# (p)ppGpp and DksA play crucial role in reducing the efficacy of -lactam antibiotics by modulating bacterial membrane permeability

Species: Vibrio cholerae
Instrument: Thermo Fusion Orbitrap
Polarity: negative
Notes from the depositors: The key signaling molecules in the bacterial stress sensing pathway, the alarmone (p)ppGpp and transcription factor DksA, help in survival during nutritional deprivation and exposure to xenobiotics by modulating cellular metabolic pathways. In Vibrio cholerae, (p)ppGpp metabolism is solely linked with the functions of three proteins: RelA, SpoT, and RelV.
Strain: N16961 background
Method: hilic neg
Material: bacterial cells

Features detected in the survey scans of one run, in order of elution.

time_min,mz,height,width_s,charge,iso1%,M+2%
21.88,532.5626,5.4e3,60,-,-,-
21.91,354.8202,6.9e3,89,-,-,-
21.91,193.8156,5.4e3,57,-,-,-
21.94,118.9306,4.8e4,34,-,-,-
21.97,199.8050,4.8e4,66,-,-,-
21.97,128.9594,4.7e4,35,-,-,-
21.97,201.8020,1.3e4,62,-,-,-
21.97,538.5255,1.1e4,85,-,-,-
21.97,468.6121,1.0e4,85,-,-,-
21.97,602.5016,9.2e3,71,-,-,-
21.97,101.9807,6.1e3,85,-,-,-
21.97,586.5298,5.6e3,35,-,-,-
21.97,376.6842,5.3e3,99,-,-,-
21.97,544.5994,4.8e3,11,-,-,-
22.00,125.9287,5.7e3,74,-,-,-
22.03,392.6586,6.8e3,83,-,-,-
22.09,450.6170,6.7e3,76,-,-,-
22.09,370.8515,6.6e3,34,-,-,-
22.15,664.4553,5.7e3,74,-,-,-
22.15,155.8655,5.6e3,60,-,-,-
22.18,330.7758,6.4e3,35,-,-,-
22.18,257.2399,5.4e3,115,-,-,-
22.18,770.3342,5.0e3,28,-,-,-
22.21,828.2942,8.3e3,50,-,-,-
22.21,169.8770,7.3e3,16,-,-,-
22.21,108.0214,6.6e3,14,-,-,-
22.24,752.3642,7.5e3,78,-,-,-
22.24,302.7462,5.2e3,25,-,-,-
22.24,486.6408,4.8e3,7,-,-,-
22.27,428.7530,4.8e3,21,-,-,-
22.33,162.8390,4.0e4,59,-,-,-
22.36,358.8336,5.2e3,18,-,-,-
22.36,250.8272,5.0e3,53,-,-,-
22.42,296.9189,5.5e3,78,-,-,-
22.44,760.3215,4.8e3,35,-,-,-
22.47,974.1325,6.4e3,20,-,-,-
22.50,169.8766,5.1e3,11,-,-,-
22.53,594.4876,5.8e3,16,-,-,-
22.56,652.5195,5.0e3,27,-,-,-
22.62,826.2975,6.0e3,16,-,-,-
22.83,164.8393,5.4e3,27,-,-,-
